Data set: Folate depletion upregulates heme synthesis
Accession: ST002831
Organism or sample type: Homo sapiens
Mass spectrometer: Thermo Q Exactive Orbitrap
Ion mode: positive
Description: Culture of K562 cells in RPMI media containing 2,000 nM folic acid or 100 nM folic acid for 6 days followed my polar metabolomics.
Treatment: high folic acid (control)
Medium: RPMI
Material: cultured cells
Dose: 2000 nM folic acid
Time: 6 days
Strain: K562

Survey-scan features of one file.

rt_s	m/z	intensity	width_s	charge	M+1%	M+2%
103	774.635	2.7e6	17	1	48	-
103	776.582	1.9e6	13	1	37	-
105	393.286	1.8e7	15	1	22	4
105	449.349	1.4e7	13	1	30	3
105	703.575	1.2e7	17	1	45	11
105	376.260	8.2e6	15	1	24	-
105	421.318	5.5e6	13	1	31	-
110	524.372	7.1e6	17	1	32	6
110	171.029	2.2e6	11	-	-	-
110	460.145	1.8e6	11	-	-	-
112	421.146	4.9e6	11	1	17	-
112	433.146	4.5e6	11	-	-	-
112	522.356	4.1e6	17	1	32	-
112	392.155	1.8e6	11	-	-	-
114	416.119	3.3e7	11	1	17	-
114	388.088	1.4e7	11	1	16	-
114	496.341	7.8e6	17	1	28	-
114	371.061	7.1e6	9	1	14	-
114	444.150	7.1e6	11	1	19	-
114	302.087	4.2e6	11	1	13	-
114	320.098	1.8e6	17	-	-	-
116	198.040	1.1e7	11	1	9	-
116	217.107	6.5e6	11	1	12	-
116	463.156	4.2e6	11	1	21	-
116	365.156	3.3e6	13	1	14	-
116	364.124	2.8e6	13	-	-	-
116	202.071	2.8e6	15	-	-	-
116	337.161	2.5e6	11	-	-	-
116	84.509	2.3e6	17	-	-	-
116	348.129	2.0e6	11	-	-	-
118	248.077	4.4e7	11	1	10	-
118	293.134	1.6e7	11	1	10	-
118	225.087	9.5e6	11	1	10	-
118	232.082	3.6e6	15	-	-	-
118	256.045	2.7e6	9	-	-	-
118	400.088	2.4e6	11	-	-	-
118	257.113	2.2e6	21	-	-	-
120	128.034	2.9e7	9	1	5	-
120	188.056	2.4e7	9	1	8	-
120	100.039	4.6e6	9	-	-	-
120	186.076	3.6e6	11	-	-	-
120	401.119	2.5e6	13	-	-	-
120	262.092	2.0e6	30	-	-	-
120	315.071	1.8e6	9	-	-	-
123	243.050	2.9e7	9	1	12	-
123	320.134	2.1e7	11	1	14	-
123	283.056	1.8e7	9	1	12	-
123	211.024	1.1e7	9	-	-	-
123	288.108	6.5e6	9	-	-	-
123	183.029	5.3e6	9	-	-	-
123	275.076	4.7e6	11	-	-	-
123	190.071	4.7e6	11	-	-	-
123	348.165	3.5e6	11	-	-	-
123	324.129	3.5e6	9	-	-	-
123	296.134	3.2e6	11	-	-	-
123	296.098	2.8e6	9	-	-	-
123	292.103	2.7e6	15	-	-	-
123	276.072	2.4e6	9	-	-	-
123	176.056	2.3e6	9	-	-	-
123	270.061	2.2e6	26	-	-	-
123	176.092	2.1e6	13	-	-	-
123	362.108	2.1e6	13	-	-	-
123	158.045	2.0e6	9	-	-	-
123	151.003	1.9e6	9	-	-	-
123	199.060	1.9e6	9	-	-	-
123	227.067	1.7e6	13	-	-	-
123	328.114	1.7e6	9	-	-	-
123	251.076	1.6e6	9	-	-	-
123	233.066	1.6e6	11	-	-	-
125	272.077	1.2e7	9	1	12	-
125	309.127	1.1e7	13	1	17	5
125	254.066	1.0e7	9	1	11	-
125	234.097	6.9e6	11	-	-	-
125	240.050	5.4e6	11	-	-	-
125	222.040	3.1e6	9	-	-	-
125	239.103	3.0e6	11	-	-	-
125	226.180	3.0e6	9	-	-	-
125	317.134	2.8e6	9	-	-	-
125	182.045	2.4e6	11	-	-	-
125	200.056	2.1e6	28	-	-	-
125	295.150	2.0e6	13	-	-	-
125	244.191	1.8e6	9	-	-	-
125	289.103	1.7e6	24	-	-	-
127	229.035	1.6e7	11	1	10	-
127	306.118	1.6e7	11	1	14	2
127	196.061	3.9e6	13	-	-	-
127	206.103	2.0e6	13	-	-	-
129	230.066	3.7e8	11	1	10	1
129	162.076	5.2e7	11	1	6	-
129	256.082	2.2e7	9	1	13	-
129	170.045	8.8e6	21	-	-	-
129	250.092	8.7e6	11	1	9	-
129	102.055	8.4e6	11	-	-	-
129	261.061	6.0e6	13	-	-	-
129	192.087	4.7e6	11	-	-	-
129	142.050	4.0e6	11	-	-	-
129	305.134	2.8e6	13	-	-	-
129	168.029	2.7e6	11	-	-	-
129	197.092	2.7e6	13	-	-	-
129	169.097	2.6e6	11	-	-	-
